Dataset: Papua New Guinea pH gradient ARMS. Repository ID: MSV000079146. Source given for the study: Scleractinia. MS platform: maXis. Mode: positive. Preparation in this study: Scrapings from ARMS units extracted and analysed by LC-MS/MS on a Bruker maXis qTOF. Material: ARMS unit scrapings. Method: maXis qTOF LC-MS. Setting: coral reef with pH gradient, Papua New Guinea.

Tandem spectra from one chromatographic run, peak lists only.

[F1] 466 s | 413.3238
ms2 <- data.frame(mz_array = c(109.0655, 113.1349, 135.0529, 189.0159, 220.8226, 236.9065, 250.0913, 295.1870, 299.1254, 304.2551, 311.1918, 312.3480, 331.2140, 356.2587, 363.8110, 364.0085, 367.1873, 368.1895, 370.2621, 373.9860, 413.3278),
  intensity_array = c(8, 14, 14, 9, 5, 13, 10, 16, 9, 15, 19, 4, 11, 11, 9, 5, 26, 12, 11, 8, 100))

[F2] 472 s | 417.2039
ms2 <- data.frame(mz_array = c(107.9667, 121.1006, 122.1189, 134.1039, 159.1159, 211.1479, 217.0914, 219.1400, 222.0337, 286.0742, 327.2086, 341.1490, 343.1958, 349.1644, 349.2102, 350.2150, 352.9196, 361.2191, 371.1855, 377.2065, 414.3251, 415.2494),
  intensity_array = c(15, 8, 9, 12, 13, 11, 10, 6, 7, 7, 11, 11, 11, 10, 100, 32, 8, 16, 10, 11, 6, 9))

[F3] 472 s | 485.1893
ms2 <- data.frame(mz_array = c(122.0309, 158.9653, 161.0143, 175.0320, 184.0824, 209.9869, 227.9863, 230.0040, 262.9186, 299.1872, 315.1609, 339.1669, 343.1847, 349.2102, 350.2099, 351.2081, 375.1855, 377.1833, 398.2124, 415.1642, 424.2766, 483.3623),
  intensity_array = c(10, 8, 11, 8, 7, 10, 10, 8, 11, 8, 8, 8, 10, 100, 36, 9, 10, 7, 10, 10, 9, 7))

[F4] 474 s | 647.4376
ms2 <- data.frame(mz_array = c(158.9679, 173.0761, 200.9517, 226.9543, 244.1163, 253.2106, 304.2309, 321.1389, 327.2102, 342.9785, 343.1956, 343.7050, 345.2379, 346.1371, 346.9150, 349.2172, 361.2028, 370.2585, 385.2033, 453.3173, 574.3978, 579.1774),
  intensity_array = c(13, 13, 12, 15, 10, 14, 11, 14, 15, 12, 100, 18, 13, 17, 16, 16, 47, 12, 15, 13, 15, 15))

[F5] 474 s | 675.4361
ms2 <- data.frame(mz_array = c(184.0771, 200.9569, 226.9470, 265.9682, 287.1931, 333.9644, 336.9343, 349.2112, 349.3658, 350.2084, 358.7310, 365.2056, 379.3007, 389.1820, 410.3047, 421.8904, 433.1859, 442.2083, 453.1648, 603.3284, 609.4052, 610.1226),
  intensity_array = c(8, 8, 18, 7, 7, 10, 10, 100, 7, 22, 9, 7, 11, 10, 7, 8, 8, 7, 8, 11, 8, 9))

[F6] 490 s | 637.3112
ms2 <- data.frame(mz_array = c(217.9433, 226.9518, 227.0474, 228.9556, 282.8896, 305.9140, 337.0158, 348.8943, 364.2107, 366.8780, 366.9047, 393.0820, 394.0961, 395.0943, 437.1766, 439.1846, 463.4034, 570.8416, 580.1465, 581.2431, 582.2527, 637.3196),
  intensity_array = c(20, 21, 20, 17, 19, 19, 18, 22, 17, 20, 22, 18, 30, 17, 17, 17, 19, 18, 24, 100, 69, 56))

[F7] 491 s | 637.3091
ms2 <- data.frame(mz_array = c(107.9649, 119.0856, 161.1410, 222.9515, 224.0583, 226.9560, 227.9537, 301.2085, 337.0190, 352.2290, 363.2274, 393.0878, 394.0986, 499.1544, 525.1884, 525.2397, 580.9853, 581.2460, 582.2492, 583.2409, 609.2734, 637.3051),
  intensity_array = c(11, 12, 15, 11, 13, 24, 9, 11, 12, 9, 12, 22, 9, 12, 27, 10, 10, 100, 39, 10, 9, 42))

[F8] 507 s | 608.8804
ms2 <- data.frame(mz_array = c(131.0769, 136.0609, 158.9678, 200.9536, 203.9945, 226.9530, 248.1158, 249.1419, 268.9431, 328.2213, 334.9071, 336.9317, 362.9311, 379.9096, 383.1633, 424.3813, 541.3563, 576.3503, 605.4078, 606.5052),
  intensity_array = c(16, 17, 16, 100, 16, 31, 10, 12, 14, 10, 11, 25, 16, 21, 11, 12, 13, 18, 11, 13))

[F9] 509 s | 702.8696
ms2 <- data.frame(mz_array = c(158.9663, 159.9693, 200.9512, 217.1269, 220.9411, 226.9513, 227.9595, 235.1853, 294.9412, 302.2142, 362.9333, 363.9352, 381.2919, 385.2426, 407.2750, 421.2369, 430.9166, 430.9547, 431.1961, 437.2008, 499.1761, 566.9246),
  intensity_array = c(23, 10, 12, 9, 13, 100, 12, 11, 12, 8, 12, 13, 13, 11, 9, 16, 9, 10, 11, 12, 14, 9))

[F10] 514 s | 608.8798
ms2 <- data.frame(mz_array = c(129.9811, 167.9776, 174.9509, 200.9528, 226.9509, 243.8929, 243.9426, 246.1171, 249.1109, 279.1064, 280.1947, 304.9192, 313.1934, 316.2438, 404.9094, 423.3764, 502.8876, 508.8542, 532.8615, 574.3512, 606.4426, 607.3692),
  intensity_array = c(16, 13, 15, 100, 15, 12, 12, 14, 15, 12, 13, 15, 16, 14, 13, 13, 13, 17, 14, 14, 13, 12))

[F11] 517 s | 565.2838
ms2 <- data.frame(mz_array = c(104.1075, 158.9653, 182.1166, 200.9530, 226.9530, 227.9593, 287.1862, 288.9325, 291.0132, 301.2079, 320.8642, 343.0374, 381.2915, 382.8748, 391.4111, 432.9082, 504.3021, 534.2588, 535.2794, 547.2701, 563.2700, 565.2755),
  intensity_array = c(14, 18, 15, 14, 89, 18, 17, 13, 14, 15, 13, 15, 15, 13, 17, 17, 13, 13, 14, 14, 26, 100))

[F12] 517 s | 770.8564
ms2 <- data.frame(mz_array = c(140.9606, 184.0715, 226.9544, 272.0064, 280.8940, 294.9379, 362.9272, 363.9287, 385.2322, 386.2411, 406.3554, 409.2731, 409.3199, 410.4702, 430.9267, 432.9248, 498.9000, 603.3917, 679.4100, 696.8779, 697.1459, 700.3075),
  intensity_array = c(15, 22, 49, 11, 16, 11, 38, 15, 100, 14, 13, 11, 16, 30, 34, 16, 13, 11, 13, 11, 20, 12))

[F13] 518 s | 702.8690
ms2 <- data.frame(mz_array = c(149.0913, 158.9655, 173.0729, 179.1071, 191.1402, 226.9518, 227.9543, 239.9574, 268.0877, 294.9282, 356.9078, 362.9312, 363.9239, 365.1322, 425.9169, 430.9218, 472.9215, 520.1730, 521.1902, 523.1640, 566.8798, 567.1215),
  intensity_array = c(18, 32, 19, 16, 30, 100, 29, 16, 14, 24, 14, 39, 16, 14, 19, 17, 13, 14, 19, 18, 13, 16))

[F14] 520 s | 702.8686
ms2 <- data.frame(mz_array = c(135.0502, 158.9635, 163.1448, 191.1391, 192.1557, 225.8872, 226.9505, 228.9544, 362.9212, 385.2413, 386.2263, 430.9204, 450.2704, 489.8763, 498.8188, 502.8807, 535.1722, 566.8042, 568.2740, 581.7985, 685.4964, 700.4691),
  intensity_array = c(13, 38, 18, 30, 13, 18, 100, 12, 26, 20, 13, 18, 12, 17, 15, 14, 16, 12, 15, 13, 12, 18))

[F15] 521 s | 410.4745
ms2 <- data.frame(mz_array = c(149.0941, 162.9367, 174.9530, 179.1022, 187.0373, 208.0792, 214.2505, 242.2787, 268.3001, 298.9153, 320.1799, 343.1957, 349.2725, 394.1560, 408.8583, 410.4693),
  intensity_array = c(8, 7, 7, 8, 3, 6, 5, 7, 6, 7, 4, 10, 6, 6, 6, 100))

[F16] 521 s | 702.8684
ms2 <- data.frame(mz_array = c(90.9755, 147.0863, 158.9596, 200.9472, 226.9521, 294.9339, 339.2548, 347.2632, 362.8662, 362.9251, 379.9362, 381.3029, 430.9192, 451.8604, 472.9139, 485.9296, 502.8905, 554.7922, 556.8661, 562.4310, 634.3749, 700.4493),
  intensity_array = c(19, 18, 39, 20, 100, 15, 16, 19, 18, 68, 18, 14, 16, 16, 17, 13, 15, 14, 15, 14, 15, 15))

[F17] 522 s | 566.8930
ms2 <- data.frame(mz_array = c(101.0563, 158.9645, 159.9631, 213.1772, 226.9515, 227.9444, 228.9611, 271.7834, 279.9143, 308.8512, 347.9128, 365.0117, 386.2195, 429.1361, 434.2428, 463.3038, 521.2964, 547.2808, 563.4042, 563.4420, 565.3028, 565.3532),
  intensity_array = c(12, 39, 10, 10, 100, 22, 11, 4, 7, 13, 6, 11, 7, 10, 4, 5, 9, 4, 8, 10, 22, 13))

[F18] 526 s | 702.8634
ms2 <- data.frame(mz_array = c(158.9670, 226.9528, 228.9575, 256.9769, 294.9467, 300.2893, 328.9058, 344.1175, 347.2887, 362.9271, 367.3186, 379.9202, 393.3099, 417.1569, 425.2029, 430.9141, 436.4841, 488.8850, 573.8384, 587.3123, 642.1389, 659.2569),
  intensity_array = c(25, 100, 27, 14, 17, 18, 14, 12, 15, 52, 20, 12, 13, 19, 11, 24, 14, 15, 12, 11, 12, 14))

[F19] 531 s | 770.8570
ms2 <- data.frame(mz_array = c(129.9854, 135.1154, 167.9850, 226.9538, 278.8864, 294.9401, 295.9433, 362.9218, 363.9314, 364.9227, 424.9085, 430.9183, 443.8839, 448.1963, 502.8643, 530.8777, 546.8712, 622.8911, 704.3743, 745.8326, 767.3454, 768.5201),
  intensity_array = c(14, 16, 16, 100, 13, 16, 13, 57, 25, 20, 13, 56, 14, 14, 14, 13, 18, 13, 12, 15, 13, 22))

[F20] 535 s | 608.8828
ms2 <- data.frame(mz_array = c(200.9507, 226.9471, 264.1372, 266.1236, 269.8670, 301.2076, 310.9177, 336.9326, 337.9289, 378.9177, 405.2725, 409.2042, 446.8947, 447.9134, 475.1798, 492.2318, 527.3931, 547.2724, 548.2695, 593.4788, 606.2896, 607.2900),
  intensity_array = c(100, 25, 11, 11, 10, 7, 11, 12, 7, 8, 9, 9, 9, 7, 9, 8, 7, 7, 7, 7, 7, 49))

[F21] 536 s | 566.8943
ms2 <- data.frame(mz_array = c(158.9648, 175.1486, 181.0901, 225.0722, 226.9519, 227.9692, 228.9600, 239.0842, 310.9158, 325.1648, 361.1488, 362.9134, 434.9496, 465.2180, 476.2500, 503.2321, 504.2639, 521.5482, 532.2441, 533.2529, 564.4649, 565.2737),
  intensity_array = c(39, 8, 10, 8, 100, 9, 7, 10, 8, 11, 8, 7, 9, 8, 8, 9, 7, 9, 7, 9, 11, 7))

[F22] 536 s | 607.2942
ms2 <- data.frame(mz_array = c(129.9888, 158.9634, 200.9519, 201.9524, 226.9471, 251.0847, 263.1239, 265.9659, 268.9407, 329.2471, 336.9369, 349.2889, 460.2136, 473.1844, 474.2196, 547.2806, 548.2817, 549.2865, 561.4429, 587.4129, 605.4171, 607.2900),
  intensity_array = c(15, 15, 87, 19, 11, 18, 12, 14, 17, 11, 13, 23, 12, 11, 12, 31, 17, 12, 13, 13, 11, 100))

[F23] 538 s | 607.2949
ms2 <- data.frame(mz_array = c(159.9664, 185.8861, 200.9555, 201.9539, 205.0827, 247.9821, 265.9695, 266.9571, 295.1543, 301.2199, 336.9272, 371.0994, 404.9145, 459.2284, 467.2210, 478.2332, 547.2554, 570.1871, 576.3721, 604.4120, 605.4057, 607.2884),
  intensity_array = c(14, 16, 100, 14, 14, 14, 24, 16, 15, 13, 31, 21, 15, 16, 15, 14, 16, 14, 14, 28, 13, 51))

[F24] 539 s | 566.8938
ms2 <- data.frame(mz_array = c(121.1005, 158.9636, 159.9629, 187.1134, 200.9556, 226.9509, 227.9539, 240.1737, 261.1699, 270.0600, 292.9275, 317.2380, 329.2202, 330.1344, 362.9268, 391.2572, 413.2279, 449.4437, 457.3298, 518.3057, 522.2277, 545.8423),
  intensity_array = c(8, 34, 12, 9, 9, 100, 21, 8, 8, 8, 8, 8, 9, 8, 8, 9, 10, 7, 9, 9, 9, 8))

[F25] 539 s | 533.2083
ms2 <- data.frame(mz_array = c(148.9531, 200.9443, 226.9461, 233.1505, 235.1330, 257.0822, 262.9225, 301.2008, 329.2410, 330.2456, 332.8084, 398.2241, 422.3356, 446.2723, 459.2043, 464.1947, 473.2973, 486.2014, 515.1931, 516.4090, 530.3818, 531.3716),
  intensity_array = c(18, 12, 14, 15, 14, 13, 16, 9, 100, 16, 16, 12, 15, 10, 11, 20, 18, 7, 8, 8, 14, 13))

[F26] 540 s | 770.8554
ms2 <- data.frame(mz_array = c(158.9592, 184.0761, 226.9518, 227.9501, 294.9387, 301.1041, 329.2491, 362.9274, 430.9126, 439.2039, 439.3373, 465.2071, 469.9193, 497.1630, 534.8876, 556.9833, 563.5547, 601.2323, 654.9672, 669.1720, 703.5496, 735.4760),
  intensity_array = c(15, 24, 100, 13, 20, 14, 11, 68, 45, 23, 15, 11, 11, 11, 10, 12, 10, 10, 12, 11, 14, 12))

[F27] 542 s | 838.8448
ms2 <- data.frame(mz_array = c(158.9688, 184.0691, 226.9542, 294.9480, 336.9186, 362.9305, 363.9517, 378.8980, 430.9104, 431.9286, 432.9294, 456.8286, 465.1909, 465.2238, 477.3568, 498.9020, 515.8991, 530.8918, 552.8589, 573.8640, 634.8442, 718.2811),
  intensity_array = c(21, 14, 60, 14, 13, 100, 16, 13, 84, 13, 13, 12, 12, 25, 11, 33, 19, 11, 16, 12, 19, 12))

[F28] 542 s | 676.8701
ms2 <- data.frame(mz_array = c(158.9655, 200.9539, 226.9515, 265.9489, 268.9384, 294.9480, 336.9242, 353.1407, 365.1260, 378.9057, 378.9328, 383.2647, 393.3471, 430.8986, 471.2542, 472.9239, 544.8814, 545.4297, 575.2045, 607.3978, 613.4210, 650.8774),
  intensity_array = c(23, 100, 23, 12, 11, 16, 49, 9, 10, 10, 10, 12, 8, 10, 9, 8, 9, 16, 9, 9, 11, 10))

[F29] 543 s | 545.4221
ms2 <- data.frame(mz_array = c(135.0047, 158.9683, 197.9714, 200.9466, 215.0998, 231.1683, 239.1702, 249.1550, 341.1942, 344.1377, 397.1858, 399.3981, 409.2059, 439.4474, 453.1574, 473.3268, 499.3460, 517.4351, 518.3937, 543.3226, 543.4386, 545.4177),
  intensity_array = c(5, 11, 4, 4, 5, 6, 7, 6, 5, 4, 4, 4, 4, 5, 4, 4, 6, 8, 4, 4, 4, 100))

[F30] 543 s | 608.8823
ms2 <- data.frame(mz_array = c(158.9651, 197.9742, 200.9535, 210.9057, 226.9529, 265.9526, 266.9686, 283.1508, 320.8616, 320.9650, 336.9291, 378.9120, 432.8722, 458.2044, 491.7570, 545.4121, 547.2578, 548.6098, 567.3949, 588.8650, 607.2662, 607.3061),
  intensity_array = c(14, 16, 100, 15, 18, 13, 16, 14, 13, 11, 27, 11, 14, 15, 14, 12, 19, 14, 12, 16, 13, 38))

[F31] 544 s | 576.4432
ms2 <- data.frame(mz_array = c(155.0113, 173.0241, 198.0666, 200.9494, 218.9139, 243.9459, 252.1356, 255.9006, 404.4260, 405.4329, 422.4382, 423.4319, 423.4647, 424.4326, 425.8700, 502.3895, 502.4218, 557.4646, 558.4271, 560.4477, 573.4170, 576.4368),
  intensity_array = c(16, 10, 13, 28, 12, 10, 15, 13, 100, 34, 22, 19, 11, 10, 16, 13, 12, 12, 19, 15, 12, 52))

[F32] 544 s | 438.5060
ms2 <- data.frame(mz_array = c(123.0756, 135.0093, 140.9728, 184.8939, 215.2633, 226.9487, 233.0785, 241.9172, 242.2733, 288.9671, 302.2182, 305.2392, 305.7694, 306.7222, 351.1918, 371.1769, 435.3311, 436.1952, 438.5023),
  intensity_array = c(9, 6, 8, 6, 9, 7, 5, 4, 5, 7, 6, 3, 5, 4, 7, 7, 4, 5, 100))

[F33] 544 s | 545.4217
ms2 <- data.frame(mz_array = c(172.1164, 189.0870, 201.9501, 303.1487, 310.1219, 343.2880, 371.2853, 378.9130, 383.8372, 405.7538, 414.4550, 419.2211, 419.9385, 441.7144, 446.2475, 487.2951, 498.9888, 511.3206, 517.4239, 518.4297, 539.3250, 545.4175),
  intensity_array = c(1, 2, 1, 1, 1, 1, 1, 2, 1, 2, 2, 1, 1, 2, 2, 1, 2, 2, 4, 1, 1, 100))

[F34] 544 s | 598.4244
ms2 <- data.frame(mz_array = c(119.0876, 145.9999, 158.9638, 176.9921, 200.9535, 226.9610, 243.9389, 261.9168, 353.9073, 404.4160, 442.8486, 457.4110, 480.3612, 537.3494, 538.3539, 539.3740, 555.3768, 556.3813, 557.3894, 558.4011, 595.2261, 598.4217),
  intensity_array = c(7, 6, 6, 15, 7, 6, 6, 6, 6, 5, 6, 5, 5, 10, 7, 6, 100, 35, 10, 7, 5, 27))

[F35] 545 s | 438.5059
ms2 <- data.frame(mz_array = c(123.1128, 186.2217, 187.2252, 193.0842, 214.2506, 214.2739, 242.2910, 289.1490, 301.1980, 351.2206, 369.2671, 390.3723, 399.3173, 410.1876, 434.9727, 435.3215, 435.9362, 436.0401, 436.3519, 438.5040),
  intensity_array = c(5, 4, 5, 4, 4, 6, 6, 3, 3, 4, 3, 3, 4, 5, 2, 3, 3, 2, 5, 100))

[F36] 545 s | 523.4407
ms2 <- data.frame(mz_array = c(99.0783, 127.1152, 128.1021, 141.1284, 165.1570, 191.1478, 197.0422, 231.0284, 255.2413, 318.8852, 319.2975, 381.3537, 413.2889, 421.4062, 431.3880, 431.4508, 432.3964, 449.4019, 449.4356, 450.4150, 462.4088, 521.3962),
  intensity_array = c(15, 12, 18, 25, 14, 12, 12, 13, 12, 15, 12, 19, 13, 22, 100, 12, 25, 12, 15, 12, 16, 12))

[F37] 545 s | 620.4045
ms2 <- data.frame(mz_array = c(129.9899, 135.0066, 158.9571, 167.9798, 218.9162, 226.9575, 258.2036, 289.1659, 310.9321, 331.2276, 336.9249, 337.9366, 351.1683, 438.4955, 503.3124, 559.2405, 559.3499, 560.3493, 560.7523, 560.8419, 577.3537, 620.3989),
  intensity_array = c(20, 15, 13, 40, 17, 16, 20, 18, 14, 16, 16, 15, 13, 16, 19, 16, 70, 27, 16, 13, 18, 100))

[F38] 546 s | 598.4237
ms2 <- data.frame(mz_array = c(144.1871, 145.9970, 176.9922, 177.0197, 195.0013, 197.0081, 221.0112, 226.9557, 237.1080, 273.1654, 295.9422, 362.9256, 392.8759, 462.1848, 537.3554, 538.4160, 552.3325, 555.3776, 556.3801, 557.3875, 558.3882, 563.8652),
  intensity_array = c(7, 9, 27, 7, 15, 9, 7, 7, 6, 7, 6, 7, 6, 6, 9, 8, 8, 100, 28, 20, 12, 6))

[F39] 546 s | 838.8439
ms2 <- data.frame(mz_array = c(158.9605, 166.0631, 226.9521, 227.9498, 255.9818, 282.0116, 294.9361, 295.9490, 336.9302, 362.9324, 381.3019, 430.9119, 431.6696, 431.9063, 431.9343, 485.3538, 498.9060, 499.8990, 500.9052, 501.9212, 530.8619, 566.8904),
  intensity_array = c(11, 11, 100, 17, 8, 14, 8, 10, 8, 39, 11, 54, 8, 9, 9, 8, 14, 8, 8, 9, 10, 9))

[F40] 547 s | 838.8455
ms2 <- data.frame(mz_array = c(158.9607, 226.9564, 228.9519, 294.9424, 335.1180, 336.9202, 352.9046, 362.9226, 430.9140, 431.9100, 467.3604, 498.8971, 503.9176, 505.8673, 566.8744, 566.9162, 569.9320, 634.8909, 718.8669, 768.3374, 775.5256, 838.8444),
  intensity_array = c(18, 48, 16, 24, 14, 15, 18, 37, 100, 16, 14, 30, 14, 18, 21, 16, 15, 14, 17, 19, 14, 18))

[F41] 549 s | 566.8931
ms2 <- data.frame(mz_array = c(90.9719, 111.0890, 121.1067, 131.0838, 157.1067, 158.9642, 159.1186, 182.1168, 183.1146, 189.1749, 191.1492, 200.1585, 213.1658, 223.1465, 226.9515, 281.2289, 295.1122, 315.2144, 369.2906, 370.2780, 476.3612, 495.3420),
  intensity_array = c(7, 7, 9, 7, 7, 40, 6, 7, 8, 7, 9, 7, 7, 13, 100, 7, 8, 8, 7, 7, 12, 7))

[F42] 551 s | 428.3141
ms2 <- data.frame(mz_array = c(90.9775, 107.0855, 109.1079, 110.1051, 157.0142, 158.9645, 226.9556, 232.9199, 311.3358, 359.2852, 385.2383),
  intensity_array = c(27, 14, 16, 15, 16, 100, 15, 10, 8, 11, 9))

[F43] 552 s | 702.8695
ms2 <- data.frame(mz_array = c(129.9876, 158.9659, 170.0600, 200.9529, 226.9511, 227.9503, 231.1252, 294.9400, 331.2602, 360.3289, 361.3326, 362.9270, 363.9264, 364.3312, 367.2392, 404.9281, 430.9191, 438.5020, 498.9088, 566.8813, 604.8346, 657.3586),
  intensity_array = c(18, 83, 22, 16, 100, 27, 20, 39, 17, 29, 16, 51, 16, 14, 15, 18, 15, 18, 20, 15, 17, 14))

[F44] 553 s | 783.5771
ms2 <- data.frame(mz_array = c(226.9538, 242.9330, 254.9807, 273.3045, 281.1743, 301.1355, 310.9216, 393.2979, 394.3002, 395.3031, 410.1917, 413.2666, 414.2709, 414.3546, 446.8993),
  intensity_array = c(5, 3, 4, 3, 4, 4, 5, 100, 26, 5, 3, 56, 13, 4, 6))

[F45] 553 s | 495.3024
ms2 <- data.frame(mz_array = c(108.9512, 144.9294, 157.0815, 158.9641, 200.9530, 215.9582, 226.9554, 235.1241, 265.1736, 267.9647, 283.1165, 323.1749, 357.1496, 369.3093, 381.2877, 393.2915, 429.3216, 438.5164, 487.2646, 491.5263, 493.2795, 495.2993),
  intensity_array = c(6, 11, 4, 19, 8, 9, 32, 4, 8, 6, 7, 7, 6, 5, 5, 7, 6, 6, 3, 6, 3, 100))

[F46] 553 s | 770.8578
ms2 <- data.frame(mz_array = c(146.9706, 168.0753, 185.0775, 226.9540, 228.9460, 239.0710, 336.9241, 358.2223, 362.9293, 378.2858, 394.2986, 399.2197, 407.2345, 430.9122, 455.2005, 482.2082, 521.8463, 567.8960, 643.1494, 681.5594, 700.3867, 702.8643),
  intensity_array = c(16, 14, 12, 100, 15, 14, 14, 16, 35, 15, 15, 16, 15, 40, 13, 15, 13, 15, 13, 13, 14, 13))

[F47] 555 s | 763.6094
ms2 <- data.frame(mz_array = c(132.9883, 184.0716, 226.9528, 227.9498, 284.9069, 325.2777, 352.9114, 353.8917, 355.0607, 362.9261, 390.2575, 392.2691, 393.2978, 394.2987, 434.8972, 438.5071, 446.9111, 454.2361, 472.8994, 489.9072, 492.2888, 596.8721),
  intensity_array = c(16, 41, 16, 15, 17, 13, 13, 15, 15, 24, 14, 14, 100, 46, 13, 20, 16, 13, 15, 14, 14, 14))

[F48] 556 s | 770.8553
ms2 <- data.frame(mz_array = c(158.9624, 159.9677, 226.9507, 227.9482, 270.9793, 300.1133, 360.3224, 362.9246, 363.0706, 381.2206, 399.2130, 404.9234, 413.2695, 415.2809, 430.9164, 452.2530, 465.8848, 495.8717, 498.9209, 501.1950, 620.4132, 717.4893),
  intensity_array = c(13, 10, 100, 10, 8, 9, 8, 60, 10, 11, 10, 9, 21, 13, 22, 9, 10, 9, 18, 9, 10, 9))

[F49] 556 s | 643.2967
ms2 <- data.frame(mz_array = c(134.0207, 158.9633, 173.0860, 174.9579, 226.9503, 242.9354, 243.9414, 255.1230, 265.1404, 283.2597, 306.1387, 306.8843, 310.9278, 361.3280, 372.2437, 378.9160, 385.1357, 404.2269, 466.2027, 585.4957, 641.4781, 643.2919),
  intensity_array = c(18, 17, 14, 13, 11, 12, 14, 19, 17, 16, 11, 16, 11, 12, 12, 13, 16, 13, 13, 14, 16, 100))

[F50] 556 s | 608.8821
ms2 <- data.frame(mz_array = c(90.9772, 158.9642, 200.9534, 201.9552, 202.9520, 203.0030, 226.9456, 235.1265, 268.9529, 270.9793, 271.9827, 272.0746, 294.9401, 336.9264, 345.1333, 362.9375, 378.9431, 404.9192, 417.9334, 570.3300, 574.4199, 576.8264),
  intensity_array = c(9, 10, 100, 6, 7, 7, 22, 9, 9, 9, 7, 8, 11, 25, 8, 7, 9, 8, 7, 8, 9, 7))

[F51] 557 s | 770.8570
ms2 <- data.frame(mz_array = c(158.9616, 184.0667, 226.9516, 227.9588, 228.9585, 243.9509, 294.9385, 313.2237, 362.9244, 363.9321, 401.2277, 413.2597, 422.9037, 430.8600, 430.9135, 431.8976, 436.3427, 498.9034, 499.9129, 526.8351, 768.5016, 768.6891),
  intensity_array = c(10, 17, 100, 13, 13, 9, 13, 8, 28, 8, 12, 16, 12, 8, 45, 13, 10, 9, 8, 9, 9, 8))

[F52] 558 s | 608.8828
ms2 <- data.frame(mz_array = c(158.9633, 192.1061, 197.9760, 200.9511, 201.9610, 229.2286, 236.1255, 237.1603, 268.9329, 303.1481, 310.9279, 336.9290, 378.9200, 380.9255, 387.9296, 404.9156, 413.2881, 441.2870, 483.1295, 547.4609, 576.8505, 585.3804),
  intensity_array = c(12, 11, 8, 100, 8, 7, 8, 11, 7, 9, 8, 30, 8, 9, 7, 14, 8, 8, 8, 10, 10, 10))

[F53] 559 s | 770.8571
ms2 <- data.frame(mz_array = c(227.9537, 294.9443, 341.1850, 362.9242, 363.9258, 365.0829, 381.3532, 404.3030, 404.9155, 413.2682, 430.9124, 431.9243, 433.9016, 498.9001, 502.8896, 515.8702, 566.8185, 566.8795, 608.8624, 695.0649, 767.4756, 767.5308),
  intensity_array = c(14, 13, 12, 28, 22, 12, 17, 16, 14, 30, 100, 15, 12, 41, 14, 13, 12, 23, 12, 15, 21, 14))

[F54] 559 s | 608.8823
ms2 <- data.frame(mz_array = c(150.1259, 158.9675, 200.9521, 201.9644, 226.9540, 227.9557, 265.9577, 268.9395, 289.2296, 294.9504, 310.2895, 315.0578, 336.9255, 340.1565, 379.9136, 386.8601, 393.2905, 394.3174, 404.9196, 417.0064, 447.8581, 555.3961),
  intensity_array = c(12, 12, 100, 11, 25, 10, 10, 12, 10, 10, 9, 13, 27, 11, 15, 10, 11, 10, 11, 15, 11, 13))

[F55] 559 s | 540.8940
ms2 <- data.frame(mz_array = c(129.9903, 135.0006, 181.0863, 188.1081, 198.9544, 200.9513, 200.9807, 216.9444, 226.9451, 242.0770, 253.1054, 259.1665, 268.3094, 268.9259, 277.1800, 329.8845, 336.9232, 378.9083, 403.3192, 427.2694, 537.6042, 539.2684),
  intensity_array = c(17, 7, 8, 8, 11, 100, 7, 9, 10, 9, 5, 6, 11, 9, 12, 8, 10, 10, 9, 11, 9, 7))

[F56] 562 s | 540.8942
ms2 <- data.frame(mz_array = c(115.0356, 129.9970, 141.0436, 172.0934, 174.9588, 180.0789, 200.9534, 201.1735, 226.9535, 268.9435, 310.9223, 311.9302, 323.1434, 337.1220, 393.3081, 508.8138, 520.3164, 535.9853, 538.5911, 539.3633),
  intensity_array = c(14, 17, 14, 10, 12, 5, 100, 5, 16, 10, 11, 10, 10, 15, 11, 9, 10, 6, 11, 8))

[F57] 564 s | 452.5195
ms2 <- data.frame(mz_array = c(90.9793, 173.0759, 200.9537, 201.9754, 221.1538, 226.9536, 226.9746, 228.2699, 256.3106, 295.1560, 323.1496, 336.9311, 343.1256, 351.1756, 352.8073, 419.2330, 435.1178, 449.9291, 452.5184),
  intensity_array = c(10, 8, 11, 10, 7, 11, 5, 5, 5, 7, 10, 11, 8, 8, 7, 5, 4, 7, 100))

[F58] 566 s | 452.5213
ms2 <- data.frame(mz_array = c(143.9601, 158.9647, 184.8845, 201.9578, 223.1672, 225.1487, 226.9499, 228.2667, 245.7192, 248.0488, 279.1578, 291.1921, 329.1073, 364.2615, 372.1626, 448.3292, 448.8688, 450.1642, 450.2782, 450.5485, 452.5171),
  intensity_array = c(5, 10, 8, 9, 5, 12, 29, 13, 5, 9, 11, 9, 6, 9, 9, 5, 5, 6, 13, 10, 100))

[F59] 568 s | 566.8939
ms2 <- data.frame(mz_array = c(91.9825, 119.0879, 133.1025, 145.0990, 147.1129, 158.9644, 197.1353, 223.1471, 225.1703, 226.9521, 227.1816, 227.9578, 237.1607, 251.0836, 268.9427, 280.2138, 283.2068, 311.2286, 312.2458, 333.2299, 454.4829, 467.4808),
  intensity_array = c(6, 6, 10, 6, 6, 31, 7, 6, 6, 100, 7, 13, 7, 7, 6, 6, 8, 7, 6, 6, 7, 6))

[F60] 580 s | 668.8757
ms2 <- data.frame(mz_array = c(107.9667, 129.9877, 158.9617, 179.0358, 211.0930, 218.9163, 226.9520, 243.9514, 258.9910, 291.1763, 311.2867, 352.9010, 355.2040, 430.9241, 431.9275, 434.7820, 476.8912, 478.3308, 498.8948, 524.2130, 541.2402, 543.3953),
  intensity_array = c(15, 16, 40, 14, 15, 15, 100, 12, 14, 12, 12, 13, 17, 36, 14, 14, 14, 14, 17, 13, 15, 17))

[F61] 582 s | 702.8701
ms2 <- data.frame(mz_array = c(158.9648, 226.9521, 227.9541, 229.9620, 252.8877, 294.9430, 303.9398, 362.9293, 362.9842, 363.9298, 371.1475, 393.2956, 395.9048, 419.0502, 430.9147, 449.9255, 466.5397, 498.8914, 503.8690, 669.9712, 685.3995, 699.5919),
  intensity_array = c(18, 100, 7, 5, 3, 14, 4, 35, 4, 6, 4, 4, 5, 4, 10, 5, 4, 4, 5, 5, 4, 4))

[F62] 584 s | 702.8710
ms2 <- data.frame(mz_array = c(158.9686, 200.9492, 202.9525, 226.9531, 227.9518, 280.9040, 293.9198, 294.9404, 362.9276, 363.9368, 367.1781, 367.3383, 422.9455, 430.8279, 430.9182, 457.8495, 467.5498, 472.9184, 488.8970, 498.9177, 641.8577, 700.0043),
  intensity_array = c(18, 4, 5, 100, 15, 4, 4, 15, 45, 5, 4, 4, 5, 4, 18, 4, 5, 5, 4, 5, 4, 5))

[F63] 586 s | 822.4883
ms2 <- data.frame(mz_array = c(226.9533, 227.9523, 242.9288, 253.1081, 265.9579, 277.9023, 308.9302, 325.0580, 327.0885, 370.8659, 410.8552, 411.8603, 430.9037, 464.2188, 480.8391, 554.9215, 583.8875, 598.4617, 605.4832, 693.8784, 779.1403, 820.5565),
  intensity_array = c(92, 100, 69, 62, 74, 62, 62, 55, 59, 56, 59, 55, 63, 68, 61, 75, 62, 55, 78, 69, 63, 60))
